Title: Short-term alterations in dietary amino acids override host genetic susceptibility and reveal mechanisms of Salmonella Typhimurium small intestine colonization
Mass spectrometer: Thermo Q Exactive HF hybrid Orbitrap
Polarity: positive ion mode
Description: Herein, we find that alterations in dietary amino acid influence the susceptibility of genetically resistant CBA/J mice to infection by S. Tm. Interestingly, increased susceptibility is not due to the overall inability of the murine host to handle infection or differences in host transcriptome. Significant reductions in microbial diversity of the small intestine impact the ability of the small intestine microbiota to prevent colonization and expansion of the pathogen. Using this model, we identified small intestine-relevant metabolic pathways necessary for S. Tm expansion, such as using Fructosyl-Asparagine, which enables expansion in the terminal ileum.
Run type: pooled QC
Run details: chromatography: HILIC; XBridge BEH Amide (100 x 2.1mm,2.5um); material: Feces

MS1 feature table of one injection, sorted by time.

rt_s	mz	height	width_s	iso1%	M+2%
355	486.2923	5.4e5	10	-	-
355	688.3878	4.7e5	10	40	-
355	508.2744	4.0e5	9	28	-
357	189.1235	1.8e6	14	9	-
357	223.1078	9.7e5	7	17	-
357	168.0657	7.3e5	10	-	-
357	282.1424	6.0e5	8	-	-
357	86.0605	5.4e5	8	-	-
357	211.1053	4.4e5	6	-	-
357	423.2218	4.0e5	14	-	-
357	304.1867	3.9e5	17	-	-
357	710.3703	3.3e5	7	33	-
357	468.2425	3.3e5	13	-	-
357	308.1581	3.2e5	11	-	-
357	103.0867	3.0e5	8	-	-
358	260.1606	1.2e6	11	13	-
358	512.2696	4.9e5	10	29	-
358	810.4115	4.7e5	10	-	-
358	298.1164	3.1e5	7	-	-
358	114.0662	3.0e5	12	-	-
359	119.0493	2.6e6	5	10	-
359	95.0494	1.2e6	7	-	-
359	204.0632	1.1e6	5	-	-
359	306.1448	8.6e5	7	21	-
359	213.1234	6.2e5	10	-	-
359	490.2871	5.8e5	8	28	-
359	788.4300	5.4e5	10	40	22
359	434.1888	5.3e5	8	-	-
359	363.1550	4.5e5	7	-	-
359	150.0775	3.4e5	5	-	-
360	147.0441	2.7e6	7	10	-
360	230.1249	8.7e5	5	-	-
360	224.1394	5.2e5	8	-	-
360	663.8978	5.0e5	6	89	-
360	357.2132	4.8e5	11	27	-
360	121.0647	4.6e5	7	-	-
360	403.2550	4.0e5	8	23	-
360	404.1930	3.9e5	8	39	-
360	708.4292	3.8e5	14	48	-
360	363.1693	3.6e5	10	-	-
360	434.2068	3.5e5	10	-	-
362	119.0491	2.7e6	10	10	-
362	310.1284	1.9e6	8	20	-
362	91.0546	1.7e6	10	9	-
362	518.1536	1.6e6	5	25	-
362	359.2288	1.1e6	7	12	-
362	138.1027	1.1e6	6	-	-
362	316.1868	7.5e5	11	16	-
362	330.2023	6.8e5	12	-	-
362	859.4254	6.7e5	7	37	-
362	255.0976	6.5e5	8	-	-
362	349.1393	6.2e5	9	14	-
362	345.2132	5.9e5	7	16	-
362	881.4078	5.1e5	5	44	-
362	250.1286	4.9e5	8	-	-
362	401.2396	4.7e5	12	-	-
362	294.1547	4.6e5	9	-	-
362	327.1551	3.7e5	8	-	-
362	318.2025	3.4e5	6	-	-
362	123.0553	3.3e5	8	-	-
362	381.2109	3.0e5	8	-	-
363	337.0794	2.5e6	8	12	-
363	289.1394	1.4e6	6	-	-
363	160.0969	1.2e6	8	-	-
363	592.3092	9.8e5	6	36	-
363	456.2817	9.6e5	12	21	-
363	454.1586	8.6e5	6	-	-
363	795.4308	8.5e5	6	53	-
363	359.0614	8.3e5	8	16	-
363	271.1401	8.1e5	8	13	-
363	158.0926	7.9e5	12	-	-
363	297.1446	5.4e5	13	-	-
363	81.0340	5.1e5	5	-	-
363	516.2995	4.8e5	8	38	-
363	202.0711	4.2e5	6	-	-
363	375.2238	4.2e5	9	30	-
363	272.1605	3.9e5	6	-	-
363	148.0605	3.8e5	8	-	-
363	426.1747	3.1e5	8	-	-
363	154.0499	3.1e5	9	-	-
365	80.1313	1.6e6	5	-	-
365	174.1126	1.4e6	7	-	-
365	614.2909	8.3e5	7	-	-
365	138.0549	7.7e5	4	-	-
365	478.2639	5.2e5	14	32	-
365	244.0794	4.9e5	7	-	-
365	397.2059	4.7e5	8	-	-
365	338.1693	3.7e5	14	-	-
365	722.3157	3.5e5	16	35	-
365	498.2886	3.4e5	8	49	-
365	533.2329	2.9e5	8	-	-
365	365.1796	2.9e5	5	-	-
366	311.1214	1.8e6	7	16	-
366	70.0652	1.1e6	4	-	-
366	347.0948	8.0e5	7	13	-
366	170.1629	7.3e5	8	-	-
366	226.0452	5.6e5	5	-	-
366	245.1497	4.7e5	9	-	-
366	495.2967	4.4e5	8	31	-
366	122.0634	3.9e5	7	-	-
366	700.3335	3.7e5	11	-	-
366	105.0370	3.6e5	7	-	-
367	165.1315	1.4e6	8	-	-
367	162.0503	1.3e6	7	-	-
367	138.0552	8.8e5	8	-	-
367	196.1810	4.8e5	7	-	-
367	217.0685	4.2e5	5	-	-
367	196.0946	3.5e5	5	-	-
368	70.0652	2.5e6	6	8	-
368	193.1511	2.3e6	6	7	-
368	201.0524	6.1e5	7	-	-
368	351.2642	5.1e5	12	25	-
368	365.0672	4.6e5	5	-	-
368	297.0799	4.2e5	6	-	-
368	298.0253	3.8e5	6	-	-
370	228.0220	1.9e6	6	6	-
370	431.9843	1.2e6	6	10	-
370	499.9717	1.0e6	6	-	-
370	161.0379	9.1e5	6	-	-
370	567.9592	6.4e5	6	14	-
370	635.9468	4.6e5	6	-	-
370	703.9336	3.9e5	6	-	-
370	771.9208	3.1e5	6	-	-
370	223.0344	2.9e5	8	-	-
370	245.0163	2.9e5	6	-	-
371	702.8635	2.3e6	6	13	4
371	770.8508	2.1e6	6	9	-
371	838.8381	1.3e6	6	14	4
371	363.9966	1.1e6	6	10	-
371	906.8257	9.7e5	6	16	-
371	372.1028	6.7e5	16	19	-
371	804.8445	4.0e5	6	-	-
371	1042.8004	3.8e5	6	-	-
371	736.8571	3.4e5	8	-	-
371	411.1141	3.3e5	10	20	-
371	116.0655	3.2e5	9	-	-
372	974.8132	6.4e5	6	11	-
372	90.9789	4.3e5	3	-	-
372	872.8320	3.2e5	6	-	-
372	440.0903	3.0e5	13	24	-
373	305.9607	2.7e6	6	4	3
373	237.9733	1.6e6	5	-	-
373	373.9481	1.4e6	6	-	-
373	441.9357	9.8e5	8	-	-
373	509.9232	7.3e5	8	8	-
373	577.9106	5.5e5	8	-	-
375	148.0040	2.5e6	6	-	-
375	225.1460	6.0e5	8	9	-
375	645.8979	4.1e5	8	-	-
375	655.3335	3.6e5	8	38	-
375	639.2745	3.4e5	5	40	-
375	713.8849	3.0e5	8	-	-
376	617.2925	9.5e5	8	32	-
376	270.1561	8.6e5	7	13	-
376	154.0952	5.0e5	7	-	-
376	132.1132	3.9e5	7	-	-
378	118.0862	1.3e6	9	-	-
378	868.4383	5.6e5	7	104	-
378	184.0946	5.4e5	7	-	-
378	879.4294	3.4e5	6	92	-
379	857.4475	1.0e6	9	92	-
379	160.0970	4.1e5	7	-	-
379	757.3701	3.1e5	7	39	-
380	695.3782	6.8e5	7	39	13
380	200.1395	4.1e5	7	-	-
382	497.1341	4.7e5	8	22	-
382	319.1000	3.5e5	9	-	-
383	259.0926	1.9e6	7	11	-
383	280.1293	9.4e5	8	17	-
383	401.2872	7.6e5	7	-	-
383	294.1442	4.8e5	11	15	-
383	272.1605	4.0e5	13	12	-
385	389.1319	1.8e6	11	17	-
385	282.1425	1.7e6	7	12	-
385	118.0862	1.4e6	42	-	-
385	417.2461	1.4e6	7	15	8
385	317.1820	1.3e6	11	16	-
385	302.1112	1.3e6	7	15	-
385	266.1599	1.2e6	7	13	-
385	260.1606	1.0e6	10	10	-
385	277.0895	6.0e5	7	-	-
385	281.0745	5.1e5	7	-	-
385	539.2802	4.4e5	8	-	-
385	221.0424	4.2e5	7	-	-
385	387.1476	3.3e5	5	-	-
386	383.1160	1.7e6	7	33	-
386	312.1530	1.7e6	7	14	-
386	353.1795	1.5e6	9	-	-
386	233.1497	9.5e5	7	15	-
386	366.0950	4.5e5	11	18	-
386	349.1393	4.0e5	8	-	-
386	514.2297	3.9e5	7	26	-
386	243.1341	3.8e5	19	-	-
386	555.2542	3.7e5	8	32	-
386	325.0530	3.5e5	5	-	-
386	244.0793	3.5e5	7	-	-
386	381.2110	3.3e5	7	-	-
386	283.1266	3.2e5	7	-	-
386	285.1017	3.0e5	8	-	-
386	242.0958	3.0e5	7	-	-
387	246.1450	2.6e6	11	12	-
387	592.3067	2.1e6	8	32	6
387	570.3248	1.4e6	8	26	-
387	331.1975	1.3e6	7	15	-
387	295.1290	9.1e5	7	15	-
387	143.0816	6.4e5	8	-	-
387	524.2694	5.5e5	11	27	-
387	383.1901	5.3e5	9	14	-
387	198.0974	4.4e5	8	-	-
387	132.1020	4.3e5	32	-	-
387	661.3532	3.4e5	8	57	-
387	495.2437	3.3e5	7	-	-
387	233.0633	3.1e5	7	-	-
387	488.2714	3.0e5	9	25	-
387	639.3712	3.0e5	11	30	-
389	326.1687	7.5e5	8	-	-
389	244.1116	6.7e5	8	15	37
389	482.2586	5.7e5	9	25	-
389	365.1800	5.5e5	15	-	-
389	523.2852	5.4e5	6	20	-
389	411.2215	4.6e5	9	25	-
389	284.1007	4.3e5	8	-	-
389	442.1698	3.9e5	5	-	-
389	147.1209	3.5e5	7	-	-
389	906.4423	2.9e5	7	-	-
389	114.0662	2.9e5	9	-	-
390	304.1867	5.7e5	8	-	-
390	486.1993	4.9e5	8	27	-
390	464.2178	4.3e5	7	20	-
390	209.1035	3.7e5	7	-	-
390	501.3032	3.0e5	6	-	-
391	628.3302	2.7e6	7	31	-
391	650.3121	2.4e6	7	29	8
391	460.2765	1.6e6	8	20	-
391	452.2480	1.2e6	8	21	-
391	156.0326	1.1e6	7	-	-
391	430.2662	8.3e5	8	29	-
391	424.2169	4.5e5	8	-	-
391	402.2349	4.2e5	8	-	-
391	229.1186	3.5e5	9	-	-
391	297.1446	3.2e5	9	-	-
391	95.0607	3.1e5	9	-	-
393	637.8664	1.2e6	7	68	-
393	239.1139	7.1e5	7	-	-
393	687.4037	4.2e5	8	51	-
393	337.1503	4.0e5	8	-	-
393	225.1461	3.8e5	7	-	-
393	219.0977	3.5e5	11	-	-
393	212.1046	3.2e5	7	-	-
393	178.0146	3.2e5	9	-	-
394	472.2768	2.3e6	8	21	-
394	241.1159	2.2e6	12	11	-
394	208.1810	7.9e5	7	-	-
394	251.1062	6.5e5	9	-	-
394	648.8573	5.3e5	8	75	-
394	504.3187	5.2e5	11	28	-
394	359.1325	4.2e5	7	-	-
394	266.0750	3.8e5	12	-	-
394	544.2410	3.6e5	7	-	-
394	379.1954	3.3e5	16	-	-
394	401.2871	3.2e5	8	-	-
395	253.1183	1.3e6	12	13	-
395	477.3053	1.2e6	7	53	-
395	312.1531	1.2e6	9	-	-
395	332.1816	8.5e5	13	16	-
395	953.6030	8.2e5	8	52	-
395	317.1402	7.3e5	22	18	-
395	375.1874	4.7e5	7	-	-
395	468.2431	4.6e5	8	23	-
395	354.1643	3.8e5	19	-	-
395	120.0808	3.0e5	17	-	-
395	425.2016	3.0e5	9	-	-
397	383.1160	1.6e6	5	15	-
397	302.1711	1.3e6	8	12	-
397	344.1818	1.0e6	8	17	-
397	346.1973	7.9e5	7	-	-
397	587.3399	7.3e5	7	-	-
397	324.1538	7.0e5	8	18	-
397	884.4383	6.5e5	7	91	-
397	609.3228	5.1e5	8	33	-
397	357.2132	5.1e5	10	23	-
397	366.1657	5.0e5	8	-	-
397	644.4344	5.0e5	5	29	-
397	446.2608	4.9e5	9	-	-
397	321.1156	4.2e5	7	-	-
397	244.0794	3.6e5	5	-	-
397	1003.0542	3.2e5	5	97	-
397	155.0816	3.1e5	8	-	-
397	623.3637	2.9e5	5	61	-
398	173.0923	1.9e6	7	7	-
398	373.2809	1.4e6	7	19	-
398	615.3349	6.6e5	8	30	-
398	257.1497	6.1e5	7	-	-
398	258.1336	4.9e5	10	-	-
398	498.3400	4.8e5	12	25	-
398	73.5368	4.6e5	10	-	-
398	378.1667	4.3e5	7	-	-
398	340.1482	4.0e5	7	-	-
398	230.1389	3.9e5	10	-	-
398	463.2185	3.5e5	8	-	-
398	248.1493	3.5e5	11	-	-
398	510.3040	3.0e5	7	-	-
398	359.2291	2.9e5	10	-	-
398	489.2551	2.9e5	10	-	-
399	353.1796	2.1e6	7	14	-
399	184.0719	1.8e6	7	-	-
399	331.1975	1.4e6	8	13	-
399	197.0899	1.3e6	7	-	-
399	616.3663	1.2e6	7	31	-
399	333.1557	1.1e6	5	-	-
399	207.0800	9.7e5	7	-	-
399	328.1867	9.1e5	8	12	-
399	260.1607	6.6e5	8	-	-
399	637.3168	5.0e5	7	30	-
399	211.0715	5.0e5	5	-	-
399	724.3512	4.1e5	7	39	-
399	745.4071	3.8e5	6	54	-
399	229.0620	3.8e5	5	-	-
399	349.1509	3.7e5	5	-	-
399	387.2237	3.7e5	11	-	-
399	369.1744	3.4e5	10	-	-
399	381.2112	2.9e5	7	-	-
401	334.1398	1.3e6	7	19	-
401	130.0500	1.1e6	7	-	-
401	141.0660	7.6e5	8	-	-
401	282.1426	5.9e5	7	-	-
401	211.1055	5.7e5	7	-	-
401	638.3478	4.6e5	6	-	-
401	477.2126	4.5e5	7	-	-
401	409.2064	4.0e5	14	-	-
401	377.1923	3.5e5	24	-	-
401	129.1023	3.3e5	8	-	-
401	756.3965	3.3e5	6	-	-
402	551.2825	2.3e6	7	35	-
402	230.0960	1.9e6	7	-	-
402	277.0895	1.0e6	7	-	-
402	478.2639	9.5e5	7	25	-
402	456.2818	5.4e5	11	21	-
402	188.1034	4.6e5	6	-	-
402	875.4966	4.6e5	6	-	-
402	258.1562	4.3e5	7	-	-
402	486.3652	4.0e5	7	-	-
402	729.4232	3.3e5	7	65	-
404	731.3546	1.6e6	7	42	11
404	143.0817	1.3e6	7	-	-
404	362.1921	6.9e5	10	-	-
404	368.0732	4.6e5	6	-	-
404	154.0976	4.4e5	8	-	-
405	284.1606	1.5e6	17	13	-
405	290.1711	1.4e6	7	13	-
405	127.0503	5.3e5	10	-	-
405	283.1278	4.5e5	9	-	-
405	136.0619	4.5e5	9	-	-
405	343.1976	4.5e5	28	20	-
406	148.0428	1.6e6	7	5	-
406	294.1467	1.2e6	9	-	-
406	215.1504	1.1e6	7	-	-
406	134.0812	9.2e5	8	-	-
406	292.2021	7.3e5	7	-	-
406	489.2679	5.3e5	7	-	-
406	338.0868	4.5e5	7	-	-
406	320.1818	3.8e5	12	-	-
406	120.0110	3.5e5	4	-	-
406	495.3292	3.4e5	7	-	-
408	266.1598	1.2e6	7	-	-
408	258.1449	6.0e5	8	13	-
408	559.3090	4.5e5	7	38	-
409	219.0106	1.6e6	7	-	-
409	120.0114	1.0e6	5	-	-
409	323.0035	6.4e5	7	-	-
409	315.1661	5.3e5	7	-	-
409	320.1241	5.3e5	7	16	-
409	620.9635	4.2e5	5	-	-
409	223.9659	3.4e5	8	-	-
409	430.2660	3.2e5	8	-	-
409	625.9189	2.9e5	5	-	-
410	212.1031	2.1e6	6	10	6
410	616.8191	1.8e6	6	63	-
410	305.1343	1.0e6	5	14	-
410	122.0270	4.0e5	9	-	-
410	319.1402	3.9e5	7	-	-
412	260.1606	2.1e6	6	11	-
412	247.1402	1.3e6	6	-	-
412	294.1009	8.8e5	11	13	-
412	530.2821	6.2e5	6	27	-
412	449.2064	5.3e5	6	-	-
412	259.1039	4.2e5	6	-	-
412	430.2296	3.2e5	6	-	-
412	393.1679	3.0e5	9	-	-
413	258.1086	1.9e6	8	11	-
413	190.0976	1.7e6	9	12	-
413	342.1296	1.7e6	8	16	-
413	276.1552	1.2e6	16	12	-
413	240.0360	1.1e6	6	-	-
413	458.3086	9.7e5	7	23	-
413	146.0813	6.0e5	6	-	-
413	277.1183	5.9e5	6	18	-
413	279.1551	4.8e5	9	12	-
413	407.2289	4.3e5	11	24	-
413	192.0326	4.0e5	8	-	-
